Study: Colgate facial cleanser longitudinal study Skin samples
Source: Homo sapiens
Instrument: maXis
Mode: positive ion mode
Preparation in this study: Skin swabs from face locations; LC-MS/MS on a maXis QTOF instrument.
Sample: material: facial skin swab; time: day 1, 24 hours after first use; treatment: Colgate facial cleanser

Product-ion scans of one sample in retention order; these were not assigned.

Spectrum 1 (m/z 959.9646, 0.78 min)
Product m/z	957.976	431.954	466.935	788.131	693.945	298.944	580.966	825.973	164.926	762.902	265.152	609.962	767.172	560.013	657.984	822.502	333.919	484.190	321.927	677.967	664.908	443.813
rel_int	100	53	49	49	43	37	37	36	35	35	33	28	26	25	22	21	19	19	18	15	13	9

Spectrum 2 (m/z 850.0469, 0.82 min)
Product m/z	808.006	850.050	675.977	809.003	319.930	655.982	563.976	451.949	543.968	236.965	810.011	676.979	248.942	328.963	237.021	471.975	361.030	506.861	564.975	234.964	297.921	804.979	276.985	393.978	848.017	188.071	297.951	299.938	339.936	491.045	388.081	565.959	501.002	556.369	695.962	790.001
rel_int	100	44	24	17	9	9	9	8	8	6	6	6	5	5	4	4	4	4	4	4	4	4	4	4	3	3	3	3	3	3	3	3	3	3	3	3

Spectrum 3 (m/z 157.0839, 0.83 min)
Product m/z	157.084	97.029
rel_int	100	20

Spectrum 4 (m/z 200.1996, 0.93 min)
Product m/z	183.099	158.994	181.163	176.966	111.085
rel_int	100	69	56	51	47

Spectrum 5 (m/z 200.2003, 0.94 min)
Product m/z	200.204	140.031	125.001
rel_int	100	25	22

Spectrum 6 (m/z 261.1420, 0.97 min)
Product m/z	222.178	89.062	243.207	207.141	243.237	207.065	244.119	86.097	243.140	147.061	132.107	227.164	225.135
rel_int	100	91	82	78	73	66	58	48	46	44	42	39	23

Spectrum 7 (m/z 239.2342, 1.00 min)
Product m/z	163.077	195.126	222.068	101.063	81.070	171.139	139.114	205.193	177.082	221.204	97.102	105.031	95.054	167.065	151.149
rel_int	100	100	78	77	71	60	59	55	54	48	47	47	46	46	41

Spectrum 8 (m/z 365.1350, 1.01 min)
Product m/z	365.131	319.149	298.183	164.082	181.092	295.108	342.187	254.093	297.165	167.068	333.127	261.979	249.067	363.211	349.201
rel_int	100	32	21	20	17	17	17	16	15	14	14	14	12	11	10

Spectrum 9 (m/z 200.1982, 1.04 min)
Product m/z	200.200	168.056	164.116	183.102	125.094	176.968
rel_int	100	16	13	12	10	9

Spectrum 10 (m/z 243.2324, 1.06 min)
Product m/z	243.229	201.182	189.162	219.991	136.120	171.111	227.202	169.157	217.077	96.940	221.032	225.154	101.065
rel_int	100	30	24	21	20	19	18	15	15	15	15	14	6

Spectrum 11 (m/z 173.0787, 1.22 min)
Product m/z	173.078	150.977
rel_int	100	5

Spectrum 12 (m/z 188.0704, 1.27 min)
Product m/z	188.073	146.062	118.066	171.104	147.064	170.062	165.982	163.937
rel_int	100	18	14	8	7	6	6	4

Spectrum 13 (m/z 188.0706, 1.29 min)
Product m/z	188.073	146.063	117.066	125.108	144.085	145.081	91.947	153.096
rel_int	100	20	6	6	6	6	5	5

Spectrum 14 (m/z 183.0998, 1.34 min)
Product m/z	159.971	183.098	160.973	136.954	125.062	141.955	131.973	109.101	166.091	141.053
rel_int	100	67	20	14	13	13	13	12	12	10

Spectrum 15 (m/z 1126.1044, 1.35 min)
Product m/z	205.098	188.073	922.012	189.077	159.096	922.997	206.098	921.816	923.045	677.963	565.960	278.214	404.158	790.986	656.012	414.931	144.073
rel_int	100	38	28	7	4	4	4	4	4	3	3	3	3	3	3	2	2

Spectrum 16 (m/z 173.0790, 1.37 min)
Product m/z	173.078	157.085	88.015	128.072	155.007
rel_int	100	30	20	13	12

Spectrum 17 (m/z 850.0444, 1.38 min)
Product m/z	808.002	850.055	808.996	675.987	543.963	523.948	695.995	655.968	273.947	299.926	249.056	594.032	225.939	324.929	288.009	563.958	583.964	227.923	266.931	319.937	339.934	257.950	327.975	563.980	678.955	236.961	404.925	411.960	831.301	321.127	228.908	357.945	245.933	649.060	581.961	694.003
rel_int	100	41	13	12	7	6	6	6	6	5	4	4	4	4	4	4	4	4	4	3	3	3	3	3	3	3	3	3	3	3	3	3	3	3	3	3

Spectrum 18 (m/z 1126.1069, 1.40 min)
Product m/z	205.097	188.070	922.002	206.104	923.002	159.090	88.966	319.946	166.146	189.072	228.909	394.864	170.062	321.932	816.041
rel_int	100	57	19	15	9	5	5	3	3	3	3	2	2	2	2

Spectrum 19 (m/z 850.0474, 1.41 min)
Product m/z	807.995	850.056	675.976	809.013	808.990	299.927	543.960	523.949	655.972	696.014	583.970	193.043	451.941	359.950	315.190	431.944	411.938	248.922	191.038	515.979	297.933	266.929	245.937	227.923	350.977	177.986	267.906	460.980	166.020	291.927	695.972	405.035	809.999	479.996	472.941	257.942
rel_int	100	26	16	15	15	10	5	5	5	5	5	4	4	4	4	4	3	3	3	3	3	3	3	3	3	3	3	3	3	3	2	2	2	2	2	2

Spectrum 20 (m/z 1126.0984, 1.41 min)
Product m/z	205.097	188.071	922.021	206.098	189.074	923.055	922.242	337.098	1107.965	789.991	921.909	944.020	495.862	533.905	204.116	931.778	451.948	924.001
rel_int	100	57	32	13	8	4	4	4	3	3	3	3	3	3	3	2	2	2

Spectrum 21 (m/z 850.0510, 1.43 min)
Product m/z	808.003	850.054	809.004	675.984	563.969	543.965	359.947	227.930	655.962	245.946	248.916	299.933	677.002	451.952	212.914	236.958	129.063	431.946	525.969	257.939	380.985	694.030	695.985	472.940	210.929	693.970	319.923	436.932	809.992	317.947	515.963	228.907	523.965	195.007	483.128	232.926
rel_int	100	35	27	15	10	10	9	9	9	8	8	7	6	6	5	5	5	5	5	4	4	4	4	4	4	4	4	4	4	4	3	3	3	3	3	3

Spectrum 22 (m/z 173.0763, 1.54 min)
Product m/z	173.079	154.965	133.005
rel_int	100	14	7

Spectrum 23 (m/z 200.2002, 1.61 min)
Product m/z	200.203	127.115	165.094	101.000	135.084	88.074	181.128
rel_int	100	16	12	11	11	10	9

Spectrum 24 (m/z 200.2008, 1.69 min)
Product m/z	200.199	89.057	165.094	183.106
rel_int	100	22	19	14

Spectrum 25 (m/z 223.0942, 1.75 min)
Product m/z	163.113	206.123	139.049
rel_int	100	92	83

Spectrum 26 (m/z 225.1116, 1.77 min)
Product m/z	168.109	96.090	129.086	137.133	191.139
rel_int	100	86	85	80	58

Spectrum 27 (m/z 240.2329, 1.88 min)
Product m/z	81.075	152.118	93.065	224.121	163.147	179.106	177.077	199.056	181.085	96.080
rel_int	100	71	67	53	46	42	41	38	30	25

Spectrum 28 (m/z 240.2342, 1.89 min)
Product m/z	240.235	223.207	163.075	181.083	205.190	111.121	107.088	109.103	155.176	223.124	99.057	151.146	97.073	207.172	200.173	171.137	224.162	210.033
rel_int	100	35	28	25	17	16	14	14	14	14	14	13	12	11	9	8	8	5

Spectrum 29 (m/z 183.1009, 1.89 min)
Product m/z	183.099	159.973	141.965	170.063	118.947	140.952	165.057	97.066	109.032	158.973	154.992	160.959
rel_int	100	52	29	25	16	15	15	14	14	12	11	7

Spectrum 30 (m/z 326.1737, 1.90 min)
Product m/z	280.164	285.278	149.142	95.083	285.035	189.082	111.117	173.085	107.085	302.174	221.005	157.116	265.254	241.068	156.073	263.233	303.287	319.151	212.110	299.127	251.154	324.009
rel_int	100	48	46	41	40	38	30	30	29	29	27	27	26	26	24	23	22	20	20	19	15	10

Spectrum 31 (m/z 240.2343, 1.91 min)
Product m/z	240.238	109.095	186.110	105.035	125.094	143.107	133.099	117.093	135.125	223.092	163.178
rel_int	100	15	15	13	13	13	13	12	10	9	6

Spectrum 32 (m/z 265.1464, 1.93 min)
Product m/z	143.101	111.122	164.105	167.047	243.073	239.201	223.093	183.093	192.063
rel_int	100	97	91	91	86	82	68	66	60

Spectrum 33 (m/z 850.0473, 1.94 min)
Product m/z	808.005	850.049	675.996	809.004	563.975	175.988	696.004	299.925	319.940	586.955	635.959	248.921	276.974	391.932	236.960	451.952	501.156	711.188	380.261	409.953	598.268	810.016	247.930	303.223	328.968	835.184	370.978	185.950	256.970	288.005	585.981	388.990	379.027	227.932	245.942	337.947
rel_int	100	59	26	19	11	8	7	7	7	6	6	6	6	6	5	5	5	5	5	5	5	5	4	4	4	4	4	4	4	4	4	4	4	4	4	4

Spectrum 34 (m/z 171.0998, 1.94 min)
Product m/z	171.096	82.071	156.034
rel_int	100	28	22

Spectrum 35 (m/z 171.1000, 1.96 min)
Product m/z	171.100	130.119	130.933
rel_int	100	11	8

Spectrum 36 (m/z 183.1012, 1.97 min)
Product m/z	183.098	159.972	179.977	97.969	153.053	139.845	141.956	165.089	171.925
rel_int	100	37	22	21	18	16	15	14	4

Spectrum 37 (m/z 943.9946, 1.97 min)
Product m/z	943.994	440.983	395.016	661.120	657.943	479.079	502.192	441.542	479.115	433.151	233.074	545.941	593.105	322.969	328.076	659.350	600.209
rel_int	100	16	11	11	10	9	9	9	8	8	7	7	7	6	5	5	4

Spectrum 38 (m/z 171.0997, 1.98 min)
Product m/z	171.101	155.080
rel_int	100	9

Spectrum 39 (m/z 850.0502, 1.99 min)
Product m/z	807.995	850.046	809.002	675.984	543.986	810.024	250.916	563.963	655.977	431.937	451.958	339.937	411.940	277.935	678.977	350.009	408.996	523.945	319.932	409.977	676.981	262.066	583.972	328.991	435.147	357.942	436.937	472.949	288.003	266.929	373.240	299.931	391.942	571.111	635.945	765.939
rel_int	100	42	28	14	9	8	6	6	6	6	6	6	6	5	5	4	4	4	4	4	4	4	4	4	4	4	4	3	3	3	3	3	3	3	3	3

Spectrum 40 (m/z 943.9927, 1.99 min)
Product m/z	943.991	429.969	910.007	533.010	324.090	615.208	507.158	484.164	809.051	929.743	790.010	324.036	478.035	427.202	602.262	404.961	900.748	817.318
rel_int	100	10	10	9	9	8	8	7	7	6	6	5	5	5	5	4	4	3
